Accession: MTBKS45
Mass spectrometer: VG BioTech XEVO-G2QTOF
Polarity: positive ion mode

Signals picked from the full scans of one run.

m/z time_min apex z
159.967 1.72 4.0e2 -
428.038 1.72 3.1e2 -
491.977 1.72 4.3e2 -
332.557 1.72 2.6e2 -
664.111 1.73 4.7e2 -
428.033 1.73 3.0e2 -
325.075 1.73 3.9e2 -
130.032 1.73 6.0e2 -
797.146 1.73 5.2e2 -
129.060 1.73 4.5e2 -
928.011 1.74 3.0e2 -
491.982 1.74 5.1e2 -
129.037 1.74 4.3e2 -
665.124 1.74 2.7e2 -
438.060 1.74 6.3e2 -
476.011 1.74 5.6e2 -
276.005 1.74 4.9e2 -
1101.174 1.74 3.0e2 1
796.149 1.74 5.0e2 -
875.100 1.74 4.6e2 -
175.121 1.74 3.1e2 -
929.018 1.74 2.8e2 -
229.158 1.75 3.0e2 -
130.051 1.75 5.7e2 -
428.037 1.75 3.5e2 -
491.969 1.75 3.1e2 -
270.099 1.75 2.7e2 -
476.005 1.75 3.4e2 -
491.976 1.76 2.8e2 -
256.129 1.76 3.3e2 -
360.091 1.76 4.2e2 -
229.154 1.76 3.1e2 -
333.139 1.77 4.8e2 -
411.004 1.77 4.9e2 -
256.133 1.77 3.6e2 -
171.152 1.77 2.8e2 -
312.128 1.78 2.7e2 -
158.003 1.78 2.6e2 -
141.959 1.78 4.7e2 -
124.039 1.78 4.4e2 -
